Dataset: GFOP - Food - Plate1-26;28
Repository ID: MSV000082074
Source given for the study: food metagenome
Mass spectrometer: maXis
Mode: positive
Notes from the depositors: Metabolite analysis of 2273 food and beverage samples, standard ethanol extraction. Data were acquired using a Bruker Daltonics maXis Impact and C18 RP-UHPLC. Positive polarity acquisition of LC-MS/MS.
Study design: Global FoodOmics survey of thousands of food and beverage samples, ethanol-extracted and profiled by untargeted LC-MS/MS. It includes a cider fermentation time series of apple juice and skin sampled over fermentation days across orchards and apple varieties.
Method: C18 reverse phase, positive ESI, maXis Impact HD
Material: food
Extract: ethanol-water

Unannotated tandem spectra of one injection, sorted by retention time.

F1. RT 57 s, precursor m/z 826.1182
188.0715 25.4%
189.0747 3.3%
203.0525 6.4%
205.0975 16.3%
206.1015 2.7%
622.0290 100.0%
623.0327 12.9%
624.0344 2.2%
644.0105 3.3%

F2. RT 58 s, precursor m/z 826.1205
188.0705 26.2%
189.0733 3.0%
203.0537 12.5%
205.0980 15.0%
622.0286 100.0%
623.0308 15.1%
624.0350 2.9%
644.0101 5.2%

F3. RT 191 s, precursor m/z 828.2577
97.0294 20.7%
98.0355 2.0%
151.0394 13.9%
162.0549 40.6%
163.0579 2.5%
181.0499 4.0%
190.0505 43.5%
191.0554 5.2%
222.0767 100.0%
223.0787 14.7%
247.0609 15.3%
265.0694 3.6%
283.0866 4.7%

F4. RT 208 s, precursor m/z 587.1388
377.0663 5.8%
467.0925 9.1%
479.0940 15.3%
480.0999 6.2%
497.1066 34.5%
509.0697 5.8%
509.1056 11.3%
527.1198 12.6%
533.1011 7.3%
551.1153 21.1%
558.0084 8.5%
569.1227 69.6%
570.1298 17.6%
587.1367 100.0%

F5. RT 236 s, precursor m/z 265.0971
167.0603 9.7%
185.0717 9.5%
206.0838 100.0%
207.0903 35.1%
208.0975 4.3%
209.1078 2.5%
219.0919 25.4%
220.0989 5.7%
235.0857 9.6%
236.0908 3.2%
247.0863 36.6%
248.0909 12.0%
249.0984 3.3%
265.0963 87.2%

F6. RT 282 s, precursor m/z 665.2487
145.0492 13.0%
272.0645 10.0%
344.0883 11.4%
350.1490 8.4%
422.1714 28.4%
422.6714 14.5%
425.1147 9.6%
503.1923 42.6%
503.6988 23.9%
584.2185 28.8%
584.7194 8.0%
622.0281 100.0%
623.0248 14.1%
665.2495 37.2%

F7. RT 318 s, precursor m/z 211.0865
115.0561 3.0%
139.0582 2.4%
140.0503 6.5%
142.0663 2.9%
166.0644 5.3%
167.0595 16.0%
168.0691 9.4%
169.0760 100.0%
170.0795 11.7%
185.0721 11.2%
192.0668 8.4%
193.0759 86.8%
194.0804 14.8%
211.0867 77.4%

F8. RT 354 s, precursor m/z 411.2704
236.1668 4.0%
348.2921 6.3%
351.2066 4.1%
366.2984 18.1%
367.3018 4.5%
394.3026 3.4%
409.2596 12.3%
411.2718 100.0%

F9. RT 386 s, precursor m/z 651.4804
335.2186 16.3%
336.2248 4.2%
337.1075 2.4%
337.2346 100.0%
338.2365 18.1%
339.2412 2.2%

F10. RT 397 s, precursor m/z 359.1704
98.9766 14.2%
131.0014 35.3%
147.0312 14.5%
149.0119 34.1%
156.0363 100.0%
167.0238 25.9%
177.0099 13.3%
191.0227 13.7%
228.0599 15.5%
278.1463 12.8%
293.0519 19.2%
311.0654 19.8%
337.2035 30.9%
359.1752 18.9%

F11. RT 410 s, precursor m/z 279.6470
104.1075 42.4%
112.9921 24.0%
125.0007 17.6%
131.0019 29.0%
136.9314 26.8%
149.0122 18.2%
154.9426 23.1%
162.9463 13.3%
172.9528 15.6%
180.9579 23.0%
184.0736 100.0%
198.9680 27.0%
216.9789 16.8%
228.9774 13.3%

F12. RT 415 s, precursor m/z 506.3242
72.0825 12.9%
95.0868 5.0%
98.9853 5.4%
104.1075 8.8%
123.1176 4.3%
140.0685 10.9%
146.9812 4.2%
155.0104 8.4%
173.0217 5.7%
184.0735 55.5%
313.2755 7.6%
337.2735 100.0%
338.2785 18.7%
459.2448 4.2%

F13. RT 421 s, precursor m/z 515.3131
86.0982 4.5%
104.1078 34.8%
105.1109 2.3%
146.9817 14.7%
184.0735 4.5%
313.2740 22.0%
314.2774 3.9%
459.2477 100.0%
460.2512 16.8%
478.2617 2.4%
478.3284 8.7%
485.7762 3.6%
486.2775 2.3%
515.3123 5.7%

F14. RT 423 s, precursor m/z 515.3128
86.0977 2.6%
104.1077 33.3%
146.9828 21.2%
184.0738 10.9%
313.2693 19.1%
314.2782 3.4%
335.1877 5.4%
353.1982 2.7%
415.2216 2.3%
459.2474 100.0%
460.2498 17.4%
478.3291 3.2%
513.3010 5.9%

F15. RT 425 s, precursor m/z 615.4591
301.2132 10.7%
302.2167 2.4%
319.2240 100.0%
320.2274 20.2%
321.2308 2.3%

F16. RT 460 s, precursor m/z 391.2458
317.2095 17.0%
318.2110 6.6%
324.0927 3.3%
391.2448 100.0%

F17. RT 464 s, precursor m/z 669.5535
184.0720 39.6%
317.1865 4.3%
346.2727 100.0%
347.2733 27.8%
375.2612 3.8%
622.0292 74.0%
623.0257 7.2%

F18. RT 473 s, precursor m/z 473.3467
473.3443 100.0%

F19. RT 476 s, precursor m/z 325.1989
138.1719 13.2%
186.2210 100.0%
187.2286 17.1%
325.1987 58.7%

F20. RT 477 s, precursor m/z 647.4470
184.0735 4.5%
353.2271 1.8%
629.4311 2.3%
645.4327 3.7%
647.4490 100.0%

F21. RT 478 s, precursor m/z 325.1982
184.2053 16.0%
186.2229 100.0%

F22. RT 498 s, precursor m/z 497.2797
184.0722 7.0%
441.2136 19.2%
442.2172 4.3%
497.2785 100.0%

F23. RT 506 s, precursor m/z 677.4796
308.2932 4.9%
677.4800 100.0%

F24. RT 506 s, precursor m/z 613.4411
149.0935 4.9%
279.2292 7.5%
613.4449 100.0%

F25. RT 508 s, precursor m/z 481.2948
331.2159 2.7%
355.1693 2.3%
355.2263 41.5%
356.2299 8.5%
373.2286 1.6%
481.2941 100.0%

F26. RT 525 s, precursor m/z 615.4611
166.0977 3.1%
195.0969 2.2%
196.1051 2.2%
279.1532 2.0%
279.2284 2.1%
302.2226 1.6%
319.2251 5.6%
320.2278 1.5%
336.2264 9.5%
540.0092 2.5%
597.4507 4.0%
598.4514 2.1%
613.4449 6.9%
615.4597 100.0%

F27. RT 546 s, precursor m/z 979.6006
337.2713 3.4%
616.5031 2.3%
699.3685 2.1%
979.5954 100.0%

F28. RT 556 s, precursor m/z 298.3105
256.2670 13.4%
257.2673 4.8%
298.3100 100.0%

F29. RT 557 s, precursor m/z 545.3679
525.3451 4.6%
545.3674 100.0%

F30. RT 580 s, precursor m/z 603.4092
157.1233 4.6%
600.4412 5.7%
601.4398 2.8%
603.4092 100.0%

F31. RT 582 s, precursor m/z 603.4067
157.1208 2.8%
601.4666 2.3%
603.4091 100.0%

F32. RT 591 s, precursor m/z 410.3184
81.0713 5.3%
109.1004 10.2%
150.0683 23.2%
151.0760 100.0%
152.0835 9.4%
163.0786 5.0%
177.0910 9.6%
189.0916 18.7%
191.1065 39.4%
192.1118 8.6%
203.1061 9.7%
206.1300 5.4%
219.1362 5.1%
410.3191 8.8%

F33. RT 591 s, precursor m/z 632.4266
163.0389 2.2%
177.0559 2.7%
632.4293 100.0%

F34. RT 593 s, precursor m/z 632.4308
117.0325 2.4%
145.0294 9.2%
157.1228 2.4%
177.0553 47.3%
178.0582 4.2%
365.1009 2.4%
630.0713 2.3%
630.4096 2.7%
630.7451 2.2%
632.4282 100.0%

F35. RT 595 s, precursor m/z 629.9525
438.2854 78.1%
626.9399 84.8%
627.4374 100.0%

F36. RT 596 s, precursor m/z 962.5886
335.2560 1.0%
681.3457 7.4%
682.3492 2.2%
683.3622 4.6%
684.3680 2.5%
799.5313 1.2%
962.5889 100.0%

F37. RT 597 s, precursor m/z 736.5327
184.0729 1.4%
308.2930 1.2%
597.4849 1.1%
736.5336 100.0%

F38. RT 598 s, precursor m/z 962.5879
263.2335 5.2%
681.3499 8.8%
682.3523 5.7%
683.3589 7.1%
736.5245 5.3%
737.5411 5.9%
799.5378 4.2%
962.5876 100.0%

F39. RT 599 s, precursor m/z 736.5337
184.0741 0.6%
304.2668 0.6%
734.4824 0.6%
736.5333 100.0%

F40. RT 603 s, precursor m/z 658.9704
157.1260 41.0%
655.4550 62.2%
655.9535 100.0%
656.4470 70.0%
656.9599 34.6%

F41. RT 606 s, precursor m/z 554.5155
95.0868 5.1%
121.1012 7.2%
247.2440 5.0%
264.2679 29.8%
272.2603 12.3%
282.2792 52.0%
283.2826 7.2%
518.4963 4.7%
519.5012 5.6%
536.5024 100.0%
537.5080 36.1%
538.5191 5.0%
551.3503 3.9%
551.6338 7.0%

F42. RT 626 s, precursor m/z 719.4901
115.0779 2.3%
157.1226 2.9%
538.5130 3.3%
577.5214 2.0%
656.5122 2.0%
717.4660 4.4%
717.8009 4.5%
719.4921 100.0%

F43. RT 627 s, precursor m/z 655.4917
301.2154 3.1%
319.2251 7.8%
320.2357 3.3%
337.2766 7.6%
375.2513 7.7%
653.4758 6.0%
655.4877 100.0%

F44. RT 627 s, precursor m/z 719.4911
203.0510 1.9%
265.1902 1.8%
266.2899 4.4%
272.2573 4.1%
284.2955 3.4%
520.5142 3.7%
538.5189 33.6%
539.5226 10.2%
540.5281 2.0%
556.5322 10.1%
557.5371 3.1%
717.4601 2.4%
717.8179 2.6%
719.4916 100.0%

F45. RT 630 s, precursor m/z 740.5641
250.2540 3.5%
262.2530 27.3%
263.2563 5.8%
280.2673 3.1%
532.5072 3.0%
544.5074 8.5%
545.5154 2.1%
562.5176 6.3%
563.5091 2.3%
724.5687 2.9%
736.8159 1.7%
737.1610 3.9%
737.4970 6.6%
740.5638 100.0%

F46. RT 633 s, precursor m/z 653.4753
317.2133 12.0%
339.1925 3.6%
373.2357 6.2%
619.4395 8.0%
651.4812 6.7%
653.4738 100.0%

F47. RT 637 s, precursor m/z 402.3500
109.0661 4.0%
122.0695 4.6%
136.0529 29.7%
137.0599 100.0%
138.0665 36.5%
149.0627 5.4%
149.0947 4.5%
150.0681 7.4%
163.0738 13.0%
177.0917 70.5%
178.0946 5.7%
191.1084 6.7%
402.3513 43.5%

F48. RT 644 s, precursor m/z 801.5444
124.0801 2.3%
184.0737 29.1%
631.4791 4.8%
632.4965 2.9%
799.4725 3.1%
801.5490 100.0%

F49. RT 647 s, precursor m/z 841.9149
337.2737 27.5%
338.2780 8.0%
409.2625 4.7%
438.2873 4.6%
467.3077 6.5%
496.3309 6.9%
525.3536 6.6%
554.3720 7.4%
583.3859 4.2%
599.5009 6.1%
617.5076 5.0%
618.5201 4.7%
795.5395 4.1%
841.9149 100.0%

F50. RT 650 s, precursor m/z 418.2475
95.0875 2.3%
122.0757 2.6%
123.0812 4.7%
135.0804 3.0%
138.0657 2.2%
150.0678 33.6%
151.0757 100.0%
152.0809 13.0%
163.0751 2.6%
164.0843 2.9%
177.0924 5.1%
191.1060 17.6%
205.1233 3.0%
416.3634 25.9%

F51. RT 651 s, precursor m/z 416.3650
122.0737 3.6%
123.0803 3.7%
150.0681 24.6%
151.0754 100.0%
152.0810 14.1%
177.0911 5.5%
191.1067 17.3%
192.1093 2.2%
205.1232 2.7%
416.3645 24.0%

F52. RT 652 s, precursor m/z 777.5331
157.1228 5.7%
273.2050 3.2%
335.2502 3.5%
337.2735 11.6%
338.2744 3.4%
599.5163 4.3%
617.5180 4.4%
775.5082 10.9%
775.8461 24.4%
777.5322 100.0%

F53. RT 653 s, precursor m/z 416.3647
107.0495 3.0%
122.0750 3.2%
123.0809 3.0%
149.0956 2.7%
150.0679 25.8%
151.0750 100.0%
152.0812 10.3%
163.0752 3.9%
164.0807 2.0%
177.0920 10.2%
191.1068 17.6%
192.1126 3.0%
205.1270 2.0%
416.3663 18.2%

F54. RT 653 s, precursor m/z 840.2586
117.0906 38.4%
380.7468 38.6%
409.2691 55.9%
438.2944 48.9%
467.3114 100.0%
496.3338 58.7%
496.8272 36.1%
525.3484 56.9%
525.8516 35.5%
554.3691 39.6%
583.3967 46.2%
583.8936 41.5%
612.4016 52.6%
795.5374 33.9%

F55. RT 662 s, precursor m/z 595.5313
95.0864 4.6%
97.1017 5.1%
121.1023 4.3%
135.1174 4.6%
239.2374 5.9%
247.2408 6.8%
257.2495 7.3%
265.2498 9.6%
313.2731 100.0%
314.2764 26.3%
339.2891 92.3%
340.2932 24.3%
577.5192 33.3%
578.5222 12.2%

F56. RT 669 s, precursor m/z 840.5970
409.2668 48.7%
438.2943 48.2%
467.3105 62.7%
496.3291 48.1%
525.3533 44.8%
525.8502 34.4%
554.3722 34.1%
554.8762 29.6%
583.3944 37.9%
641.9351 32.6%
670.4563 31.8%
777.5489 100.0%
778.5477 49.4%
795.5471 30.5%

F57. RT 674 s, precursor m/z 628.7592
337.2754 4.7%
389.2509 4.5%
474.3140 9.9%
525.3459 7.6%
586.4575 5.0%
628.7579 100.0%

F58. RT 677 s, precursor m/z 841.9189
380.2480 3.6%
389.2530 3.7%
409.2687 3.8%
438.2866 7.5%
467.3123 4.6%
496.3279 3.1%
525.3493 3.2%
525.8511 4.1%
554.3716 4.2%
554.8718 3.0%
641.4363 3.5%
737.5131 3.4%
838.6398 3.5%
841.9114 100.0%

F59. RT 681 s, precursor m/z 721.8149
177.1153 6.0%
289.1600 5.5%
375.1963 7.6%
525.3502 5.9%
719.4984 6.6%
721.8195 100.0%

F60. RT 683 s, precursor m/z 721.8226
289.1542 6.5%
608.4981 6.1%
721.8140 100.0%

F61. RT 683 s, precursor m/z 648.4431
306.2811 4.4%
438.2875 6.7%
525.8550 4.1%
648.4416 100.0%

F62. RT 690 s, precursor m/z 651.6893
438.2802 6.2%
496.3292 4.0%
554.8896 5.0%
612.9120 4.2%
648.1039 70.8%
648.4388 100.0%
648.5150 4.5%
648.7776 66.8%
649.1064 28.1%
649.4476 13.9%
649.7698 5.3%
651.6948 55.3%

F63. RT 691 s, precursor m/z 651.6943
409.2712 6.8%
648.1022 36.7%
648.4424 100.0%
648.7753 91.1%
649.1057 33.5%
649.4406 19.9%
651.6920 60.1%

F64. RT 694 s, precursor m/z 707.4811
639.4957 100.0%
640.5000 42.7%
641.5051 7.5%
642.5052 2.6%
707.4741 4.0%

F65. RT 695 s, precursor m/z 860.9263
186.1247 5.4%
409.2679 5.3%
438.2882 6.8%
467.3102 7.7%
496.3311 11.7%
496.8225 3.9%
525.3477 9.3%
554.3651 4.3%
554.8762 3.7%
583.3980 7.5%
639.4952 15.2%
641.9360 4.8%
858.5837 5.7%
860.9252 100.0%

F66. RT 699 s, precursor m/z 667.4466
438.7857 3.6%
613.4792 5.4%
651.4401 4.0%
667.4508 100.0%

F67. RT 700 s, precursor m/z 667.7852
186.1268 3.4%
409.2626 3.5%
438.3003 3.4%
447.2988 4.0%
467.3082 3.6%
505.3342 3.8%
525.3529 3.1%
612.4064 4.0%
651.4443 5.1%
665.5047 3.1%
667.7865 100.0%

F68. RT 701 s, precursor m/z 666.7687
417.2434 8.1%
438.2906 6.6%
496.3299 7.7%
651.4400 7.9%
652.0962 6.1%
652.4524 6.4%
663.1138 16.2%
663.4484 25.4%
663.7907 18.5%
664.4545 8.7%
666.7678 100.0%

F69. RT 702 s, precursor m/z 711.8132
375.2045 4.9%
640.4970 12.3%
667.4515 6.6%
711.8154 100.0%

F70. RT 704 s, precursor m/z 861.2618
175.1329 2.6%
380.2456 2.8%
409.2701 2.8%
438.2869 5.0%
447.2855 2.8%
467.3043 3.7%
467.8158 2.9%
496.3270 5.5%
496.8292 2.7%
525.3513 3.5%
554.3706 3.4%
583.3920 4.0%
737.4963 2.6%
861.2614 100.0%

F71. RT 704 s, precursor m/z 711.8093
144.0781 5.3%
177.1075 4.6%
668.1866 5.0%
711.8149 100.0%

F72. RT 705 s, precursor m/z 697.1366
133.0889 5.5%
697.1393 100.0%

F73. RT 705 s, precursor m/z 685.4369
667.4540 3.1%
667.6879 1.9%
667.8006 1.7%
682.1293 11.2%
682.4609 10.9%
682.7995 5.5%
683.1337 1.8%
683.4341 3.0%
685.4337 100.0%

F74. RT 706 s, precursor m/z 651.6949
135.0040 3.7%
380.2481 4.3%
389.2505 4.8%
467.3087 5.2%
496.8332 4.3%
525.3574 4.7%
554.3702 5.4%
583.3966 6.5%
648.1052 6.5%
648.4551 6.9%
648.7657 11.1%
649.1068 4.0%
649.4362 5.6%
651.6931 100.0%

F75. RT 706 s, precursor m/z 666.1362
409.7690 21.1%
439.2036 26.4%
440.2107 28.4%
447.2910 22.9%
495.2606 100.0%
496.2687 44.3%
551.3273 79.1%
552.3347 43.3%
607.3942 30.4%
608.3952 29.0%
651.4491 26.8%
663.1141 24.3%
663.4537 80.9%
663.7846 24.5%

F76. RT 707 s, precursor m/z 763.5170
101.0720 100.0%
102.0747 8.0%
621.4866 3.2%
760.1783 31.3%
760.5131 47.0%
760.8493 29.6%
761.1791 12.7%
761.5095 6.9%
761.8518 3.3%

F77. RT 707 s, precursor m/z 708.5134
439.2053 10.6%
495.2649 56.7%
496.2705 18.7%
551.3298 74.1%
552.3340 25.0%
553.3298 7.2%
607.3927 100.0%
608.3933 32.8%
609.3908 6.2%
663.4528 90.1%
664.4533 35.6%
665.4605 10.4%
705.4589 5.0%
708.5090 4.1%

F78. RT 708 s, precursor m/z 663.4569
383.1407 6.4%
409.2628 5.0%
439.2050 27.7%
440.2083 11.2%
495.2657 100.0%
496.2685 34.3%
497.2760 6.5%
551.3276 78.2%
552.3309 29.9%
553.3359 7.4%
607.3911 58.8%
608.3936 27.7%
609.3957 6.3%
663.4531 21.7%

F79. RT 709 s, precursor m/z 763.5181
101.0720 100.0%
102.0750 7.1%
760.1790 19.6%
760.5121 42.4%
760.8463 20.8%
761.1804 14.0%
761.5084 6.0%

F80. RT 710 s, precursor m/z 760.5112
101.0720 83.1%
133.0869 4.0%
164.0065 7.7%
177.1137 4.6%
188.1041 5.6%
621.4958 5.3%
757.4943 4.6%
760.5118 100.0%

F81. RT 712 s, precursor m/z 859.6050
175.1321 53.8%
186.1232 40.5%
380.2455 57.3%
409.2700 46.2%
438.2890 83.3%
467.3082 58.2%
496.3268 70.3%
525.3498 77.9%
525.8582 41.6%
554.3740 98.2%
554.8718 67.8%
583.3949 100.0%
612.4102 52.1%
795.5386 43.3%

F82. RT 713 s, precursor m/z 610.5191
609.4173 3.0%
610.5171 100.0%

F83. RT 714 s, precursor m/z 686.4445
668.1230 6.3%
671.1095 9.8%
682.8021 13.9%
683.1279 15.7%
683.2104 6.0%
683.4738 5.8%
684.4349 5.1%
686.4448 100.0%

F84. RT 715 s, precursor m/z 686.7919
135.0056 4.4%
186.1267 4.6%
452.2817 4.3%
667.7963 3.9%
671.4400 3.5%
683.4685 6.9%
686.7968 100.0%

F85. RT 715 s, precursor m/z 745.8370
89.0621 6.4%
133.0845 8.4%
333.1937 5.6%
496.8286 5.3%
686.8082 5.2%
743.5515 41.3%
745.8365 100.0%

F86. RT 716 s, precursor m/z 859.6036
380.2459 40.2%
409.2657 43.6%
438.2866 47.6%
467.3074 84.5%
467.8091 38.6%
496.3280 100.0%
525.3484 53.9%
525.8523 39.7%
554.3723 52.4%
554.8759 40.8%
583.3893 52.6%
583.8901 35.1%
612.4047 56.9%
612.9062 41.3%

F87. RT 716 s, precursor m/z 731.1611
133.0831 5.3%
663.5200 20.4%
664.5164 11.3%
686.4380 4.4%
687.4438 4.7%
727.4648 4.4%
731.1605 100.0%

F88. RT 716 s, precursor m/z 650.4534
351.2218 55.0%
409.2592 67.0%
438.2915 56.5%
467.3170 63.3%
496.3281 66.5%
525.3519 100.0%
525.8560 48.7%
554.3731 90.0%
583.3896 76.4%
612.4149 54.4%
641.4474 42.9%
647.7748 45.0%
648.4431 98.4%
648.7926 51.3%

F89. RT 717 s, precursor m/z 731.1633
166.0890 5.3%
615.4940 10.5%
663.5164 15.8%
664.5157 16.5%
686.4416 5.7%
687.4484 4.8%
727.5066 4.9%
729.4663 7.2%
731.1608 100.0%

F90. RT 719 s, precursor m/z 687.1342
90.9796 4.9%
380.2508 3.3%
438.2778 3.3%
447.2934 3.3%
467.3079 2.8%
505.3382 2.5%
615.4967 58.7%
616.5006 64.9%
617.4993 11.3%
618.5061 2.5%
670.7753 2.5%
684.4440 2.5%
685.4368 16.6%
687.1347 100.0%

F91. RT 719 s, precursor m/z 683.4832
90.9785 4.8%
615.3855 2.4%
615.4958 100.0%
616.4986 43.6%
617.5016 6.5%
681.9460 12.1%
